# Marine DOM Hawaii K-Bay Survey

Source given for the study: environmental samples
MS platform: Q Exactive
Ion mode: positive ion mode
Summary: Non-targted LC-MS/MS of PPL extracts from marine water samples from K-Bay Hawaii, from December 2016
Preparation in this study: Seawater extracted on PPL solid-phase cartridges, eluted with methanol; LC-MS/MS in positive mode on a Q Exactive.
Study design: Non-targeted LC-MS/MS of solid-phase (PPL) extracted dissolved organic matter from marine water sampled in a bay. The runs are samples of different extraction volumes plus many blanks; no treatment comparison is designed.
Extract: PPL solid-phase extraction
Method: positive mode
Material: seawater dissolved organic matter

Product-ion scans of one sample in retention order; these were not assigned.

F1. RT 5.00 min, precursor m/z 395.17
271.1328 28
285.1119 27
313.1423 30
315.1220 29
315.1589 28
331.1539 37
359.1483 27
361.1278 50
361.1657 37
377.1624 33
378.1576 39
379.1343 45
379.1834 28
395.1692 100

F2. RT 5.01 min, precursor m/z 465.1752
95.0493 25
99.0442 25
125.0597 19
171.1168 21
175.0756 21
241.1231 20
253.1223 22
403.1748 21
431.1750 22
447.1685 22
447.3473 29
448.1625 25
449.1414 22
465.1733 100

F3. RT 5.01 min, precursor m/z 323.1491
119.0854 19
145.1012 27
157.1013 20
199.1118 20
203.1064 19
217.1219 24
259.1325 31
278.1395 20
287.1278 20
292.1174 21
305.1382 31
306.1344 40
307.1220 19
323.1479 100

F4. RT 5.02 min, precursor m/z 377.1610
123.0805 12
157.1014 11
171.1172 9
199.1125 10
229.1223 10
285.1488 12
313.1429 16
331.1541 17
341.1396 13
345.1429 12
359.1124 11
359.1516 25
360.1437 19
377.1590 100

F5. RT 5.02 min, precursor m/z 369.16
159.1167 45
189.0910 45
245.1171 46
271.1324 52
287.1273 45
289.1432 57
305.1382 61
307.1536 52
317.1383 75
333.1330 60
335.1118 67
335.1489 100
351.1441 61
353.1597 78

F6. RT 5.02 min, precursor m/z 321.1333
145.1014 15
157.1015 21
159.1169 15
187.1116 16
229.1223 20
257.1169 17
257.1541 16
275.1278 18
277.1552 21
303.1230 22
303.1600 21
304.1242 18
304.1562 20
321.1320 100

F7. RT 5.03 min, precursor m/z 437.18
109.0649 65
199.1118 65
215.1070 65
313.1414 76
327.1223 65
355.1545 74
357.1325 81
373.1637 63
375.1417 87
403.1329 92
403.1849 67
419.1771 66
420.1661 100
421.1451 86

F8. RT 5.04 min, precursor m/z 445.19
89.0598 100
95.0490 43
101.0599 39
109.0648 46
133.0860 40
217.0861 36
333.1325 38
341.0987 38
347.1514 47
365.1632 56
375.1442 65
393.1548 66
411.1699 68
445.1895 70

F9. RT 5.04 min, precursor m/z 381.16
173.0963 49
229.1230 54
257.1175 50
271.1325 56
299.1268 55
301.1428 75
317.1386 82
319.1543 54
329.1386 58
345.1332 49
347.1490 100
363.1448 73
364.1388 55
365.1606 95

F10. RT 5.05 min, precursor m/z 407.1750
95.0492 15
109.0647 15
315.1587 14
343.1178 15
343.1555 21
345.1298 14
361.1684 14
371.1502 16
373.1685 19
389.1222 17
389.1638 22
390.1552 30
391.1344 24
407.1697 100

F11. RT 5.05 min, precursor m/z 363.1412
83.0494 11
135.0802 12
171.1167 12
173.0956 12
257.1159 11
287.1391 17
299.1274 14
317.1389 16
327.1227 12
345.1328 25
345.1708 19
346.1295 14
346.1672 14
363.1426 100

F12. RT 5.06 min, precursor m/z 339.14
89.0599 29
99.0440 23
173.0961 22
215.1069 28
275.1280 31
277.1429 27
293.1384 25
303.1226 26
305.1380 35
308.1127 26
321.1334 33
322.1313 29
323.1493 33
339.1422 100

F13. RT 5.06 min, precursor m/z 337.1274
159.1170 19
173.0966 17
231.1382 19
245.1172 21
259.1327 18
273.1479 21
291.1228 22
301.1427 21
315.1165 30
319.1178 22
319.1554 25
320.1513 28
321.1344 20
337.1258 100

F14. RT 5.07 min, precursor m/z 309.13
117.0547 33
131.0703 22
157.1012 20
161.0962 20
189.0903 26
203.1063 32
217.1227 26
245.1169 35
263.1271 23
264.1230 34
291.1223 39
292.1189 35
293.1385 28
309.1308 100

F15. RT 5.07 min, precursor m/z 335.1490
173.0958 15
201.0916 15
211.1126 15
215.1063 17
229.1217 18
243.1378 21
271.1325 26
287.1386 17
289.1436 27
290.1417 17
299.1280 15
317.1390 26
318.1358 28
335.1483 100

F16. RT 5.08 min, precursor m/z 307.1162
119.0855 17
145.1010 13
159.1168 13
187.1121 16
201.0907 19
201.1280 13
215.1069 13
229.1223 14
243.1387 19
261.1102 14
261.1465 16
289.1447 18
290.1391 20
307.1152 100

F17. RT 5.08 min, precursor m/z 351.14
145.1012 15
171.1169 15
199.1122 15
241.1228 15
259.1325 16
287.1277 24
305.1379 21
315.1220 15
317.1381 16
333.1335 34
334.1326 18
334.1665 18
335.1488 20
351.1428 100

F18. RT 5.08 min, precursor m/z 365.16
166.1228 37
173.0960 21
227.1068 21
255.1379 20
283.1332 23
301.1438 38
319.1555 27
320.1528 20
329.1385 28
331.1541 24
343.1119 55
347.1506 39
348.1479 34
365.1596 100

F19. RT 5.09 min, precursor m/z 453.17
95.0493 23
283.1328 22
313.1428 23
327.1589 30
355.1545 34
359.1489 22
373.1676 26
391.1345 24
401.1605 37
419.1221 35
419.1815 35
436.1649 24
447.3455 33
453.1682 100

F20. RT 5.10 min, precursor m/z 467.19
89.0599 48
95.0493 35
107.0856 34
109.0650 41
133.0857 32
145.1014 31
217.0862 32
369.1323 45
415.1283 40
415.1772 34
433.1416 62
447.3483 39
451.1574 42
467.1945 100

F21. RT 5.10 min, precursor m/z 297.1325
119.0855 32
145.1012 32
159.1170 29
173.0962 33
191.1070 38
205.1215 31
217.1230 32
219.1020 32
233.1169 42
261.1116 29
263.1274 37
279.1221 43
281.1388 38
297.1309 100

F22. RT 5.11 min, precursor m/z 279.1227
101.0598 34
119.0854 20
145.1011 28
159.0810 19
173.0960 25
219.1001 19
220.1330 18
233.1165 23
234.1127 32
261.1095 22
261.1483 25
262.1060 21
262.1402 22
279.1210 100

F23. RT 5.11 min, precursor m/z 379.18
157.1018 21
271.1323 20
287.1281 23
315.1222 26
315.1585 25
317.1376 26
333.1325 21
343.1547 27
345.1334 33
361.1270 33
361.1669 32
362.1639 36
363.1422 27
379.1752 100

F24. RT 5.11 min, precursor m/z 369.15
203.1067 43
243.1383 38
259.1320 43
271.1324 39
289.1432 61
305.1376 58
307.1169 40
307.1539 47
317.1382 60
335.1117 44
335.1490 100
351.1435 48
353.1609 52
369.1517 88

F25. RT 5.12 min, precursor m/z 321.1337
171.1171 20
187.1120 15
201.1279 16
215.1070 19
229.1220 19
257.1177 21
275.1283 23
276.1248 15
285.1481 15
303.1230 25
303.1594 18
304.1197 15
304.1559 20
321.1316 100

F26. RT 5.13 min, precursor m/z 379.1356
157.1012 18
199.1120 16
227.1067 17
271.1334 17
299.1277 17
315.1225 17
315.1590 17
317.1382 18
345.1331 18
361.1252 25
361.1663 20
362.1654 26
363.1449 25
379.1364 100

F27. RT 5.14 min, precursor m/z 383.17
173.0959 57
229.1222 56
285.1478 51
301.1427 53
303.1222 65
303.1584 68
319.1537 49
321.1329 90
331.1172 55
331.1541 64
349.1276 100
349.1651 90
367.1354 62
383.1701 73

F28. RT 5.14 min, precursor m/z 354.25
109.0649 44
163.1333 71
203.1068 48
212.9658 100
231.1017 60
245.1173 62
273.1127 62
273.1484 70
291.1227 81
301.1426 50
319.1173 71
319.1538 75
337.1281 78
337.1654 83

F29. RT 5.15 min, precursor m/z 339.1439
99.0442 36
114.0912 26
133.1012 26
163.1331 28
201.0906 26
229.1223 28
261.1120 27
275.1282 32
303.1224 27
305.1379 47
321.1334 38
322.1310 30
323.1488 48
339.1422 100

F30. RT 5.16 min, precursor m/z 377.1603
93.0700 11
107.0859 11
109.0649 11
123.0804 10
159.0807 11
243.1377 11
271.1328 12
285.1484 14
313.1427 20
331.1544 18
341.1384 10
359.1509 21
360.1471 21
377.1596 100

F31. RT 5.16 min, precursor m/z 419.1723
95.0491 10
105.0699 11
107.0855 9
109.0648 11
121.0648 9
121.1011 9
135.0805 9
151.0756 9
161.0967 9
201.0915 9
383.1497 10
401.1628 17
402.1568 11
419.1721 100

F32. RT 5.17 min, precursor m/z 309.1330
159.1170 22
189.0908 21
203.1069 28
217.1224 26
236.1282 27
245.1173 28
246.1124 40
263.1281 23
264.1239 33
278.1394 27
291.1232 22
292.1189 31
293.1384 24
309.1311 100

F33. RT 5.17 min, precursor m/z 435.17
89.0598 57
95.0491 53
107.0855 68
109.0647 51
145.1013 59
159.0804 53
177.0910 51
353.1390 53
371.1476 74
373.1648 63
401.1585 65
417.1510 100
418.1525 61
419.1719 55

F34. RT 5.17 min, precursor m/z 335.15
157.1016 13
171.1165 14
201.1271 13
215.1067 15
229.1232 16
243.1383 17
257.1172 14
271.1328 23
289.1440 21
290.1405 14
299.1278 13
317.1391 30
318.1353 19
335.1476 100

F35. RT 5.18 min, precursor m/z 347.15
147.0806 13
157.1013 13
173.0963 13
211.1118 14
213.1277 13
241.1224 14
283.1329 15
301.1434 22
302.1416 13
313.1264 15
329.1396 23
330.1323 14
330.1709 13
347.1482 100

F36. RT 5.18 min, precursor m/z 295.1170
99.0442 42
123.0801 24
159.1167 23
163.1326 23
171.1173 24
189.0908 23
197.1166 25
203.1070 34
231.1379 24
249.1111 28
277.1062 29
277.1421 32
278.1397 29
295.1152 100

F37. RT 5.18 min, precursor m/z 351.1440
157.1014 16
171.1168 17
199.1118 15
241.1216 16
245.1167 15
259.1328 17
287.1279 23
305.1378 20
315.1225 17
333.1336 31
334.1304 18
334.1686 17
335.1498 24
351.1425 100

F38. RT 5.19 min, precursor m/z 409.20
241.1211 44
257.1176 43
257.1531 46
283.1330 47
301.1426 45
327.1588 44
329.1379 75
345.1331 45
347.1489 73
357.1340 45
363.1414 44
375.1440 98
391.1341 55
393.1540 100

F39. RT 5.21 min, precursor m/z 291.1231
124.0759 40
157.1012 32
159.1174 19
171.1167 21
185.0965 17
203.1070 24
227.1069 19
228.1032 17
245.1195 18
246.1120 27
273.1491 21
274.1081 30
274.1439 19
291.1224 100

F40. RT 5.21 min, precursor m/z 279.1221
101.0597 23
133.1019 18
145.1014 23
159.0808 18
173.0962 20
177.0916 20
187.1116 19
215.1066 21
233.1167 32
234.1120 26
261.1090 18
262.1066 24
262.1435 17
279.1205 100

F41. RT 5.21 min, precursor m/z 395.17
243.1384 24
271.1325 25
313.1429 28
315.1221 27
315.1591 33
331.1541 40
333.1328 30
333.1701 25
359.1496 29
361.1277 46
361.1658 38
377.1618 40
379.1339 42
395.1685 100

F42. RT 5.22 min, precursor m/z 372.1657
83.0493 36
119.0854 35
173.0965 35
245.1161 40
273.1145 40
273.1448 34
277.1068 54
291.1224 75
309.1329 59
319.1179 44
319.1542 51
337.1281 100
337.1640 52
355.1376 52

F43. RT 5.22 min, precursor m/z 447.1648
83.0494 11
89.0599 15
93.0701 11
95.0493 16
109.0648 10
113.0599 10
119.0857 16
125.0599 11
135.0803 10
141.0548 11
145.1013 11
187.1116 10
429.1550 15
447.1603 100

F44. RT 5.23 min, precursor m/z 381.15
229.1226 26
257.1165 27
271.1328 30
299.1270 24
301.1428 41
317.1382 42
319.1538 28
329.1382 27
345.1331 23
347.1489 48
363.1424 37
364.1378 24
365.1607 42
381.1521 100

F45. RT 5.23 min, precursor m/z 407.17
93.0700 12
109.0649 14
315.1584 13
325.1427 12
327.1587 13
343.1552 21
345.1702 12
361.1676 13
373.1698 14
389.1627 20
390.1551 13
391.1397 14
391.1765 13
407.1694 100

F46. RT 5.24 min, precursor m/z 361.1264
145.1015 36
171.1163 42
229.1228 42
271.1327 40
287.1397 68
299.1280 50
299.1639 48
317.1386 58
327.1599 39
345.1342 100
345.1719 47
346.1297 44
346.1675 74
347.1504 42

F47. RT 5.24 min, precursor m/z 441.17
83.0495 51
299.1273 43
315.1595 46
325.1436 43
329.1380 45
343.1549 66
361.1275 61
361.1660 75
379.1338 51
389.1632 63
405.1538 44
407.1317 57
407.1767 100
425.1442 51

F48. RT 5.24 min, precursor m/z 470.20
107.0856 55
109.0647 84
119.0858 56
165.0912 57
283.1324 66
301.1430 57
357.1328 61
375.1439 53
389.1609 100
407.1700 56
417.1496 74
435.1635 72
447.3476 62
453.1700 81

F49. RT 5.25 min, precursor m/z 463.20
93.0699 82
95.0494 82
99.0442 65
105.0700 64
107.0859 62
109.0647 85
133.0650 67
135.0808 74
137.0598 64
173.0963 42
253.1207 41
445.1443 58
446.1851 100
447.3472 94

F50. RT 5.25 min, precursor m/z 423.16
119.0858 19
173.0965 17
297.1478 19
299.1279 22
341.1384 20
343.1544 32
359.1486 25
361.1651 25
371.1486 22
387.1422 21
389.1625 33
405.1534 27
407.1765 33
423.1612 100

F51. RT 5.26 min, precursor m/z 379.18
157.1013 22
241.1234 22
255.1377 22
297.1483 26
299.1274 24
315.1225 34
315.1590 30
343.1554 28
345.1330 23
361.1247 29
361.1665 33
362.1632 29
363.1441 39
379.1750 100

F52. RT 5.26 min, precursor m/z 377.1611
83.0493 10
95.0493 10
109.0650 10
171.1176 11
267.1379 11
271.1333 11
285.1482 13
313.1432 16
331.1544 18
341.1393 11
359.1495 21
360.1465 16
360.1829 13
377.1595 100

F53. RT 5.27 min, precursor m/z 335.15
119.0856 15
157.1017 14
159.1173 13
173.0963 14
215.1064 15
229.1226 25
243.1382 20
271.1331 18
289.1439 21
299.1274 20
317.1387 30
317.1758 14
318.1364 21
335.1473 100

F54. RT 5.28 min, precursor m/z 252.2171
119.0856 80
147.0806 100
147.1169 62
161.0962 71
175.0757 64
179.1060 59
189.0908 68
193.0853 92
207.1017 74
207.1382 69
207.1593 65
217.1233 58
235.0961 56
235.1325 94

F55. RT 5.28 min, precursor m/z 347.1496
93.0701 13
109.0651 13
119.0855 12
157.1013 16
171.1169 11
185.0961 11
227.1074 11
241.1228 13
283.1327 19
301.1431 22
313.1282 13
329.1400 23
330.1362 15
347.1481 100

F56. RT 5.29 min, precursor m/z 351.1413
157.1013 19
171.1167 16
259.1331 17
271.1329 17
287.1278 29
289.1431 20
305.1378 18
317.1383 21
333.1326 29
333.1702 20
334.1308 18
334.1668 18
335.1490 25
351.1428 100

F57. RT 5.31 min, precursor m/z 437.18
135.0806 15
271.1328 15
313.1430 14
339.1597 15
355.1557 14
357.1721 18
373.1682 15
403.1308 19
403.1845 16
419.1719 14
420.1689 21
421.1479 15
421.1984 15
437.1833 100

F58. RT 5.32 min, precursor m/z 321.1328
121.1015 16
145.1012 18
173.0961 17
215.1069 18
229.1224 19
257.1169 17
257.1527 21
275.1282 19
275.1622 17
303.1231 30
303.1590 24
304.1200 16
304.1559 20
321.1321 100

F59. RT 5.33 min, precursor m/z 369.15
163.1327 40
203.1067 41
271.1328 43
287.1276 41
289.1429 72
305.1377 56
307.1536 54
317.1383 65
333.1329 46
335.1117 60
335.1487 100
351.1424 51
353.1595 81
369.1522 87

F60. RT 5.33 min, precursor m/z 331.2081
95.0855 1
97.0648 1
105.0698 1
107.0854 1
109.0646 1
149.0961 1
171.1172 1
185.1147 1
219.1014 1
237.1119 1
251.1280 1
285.1477 1
297.1333 1
331.2086 100
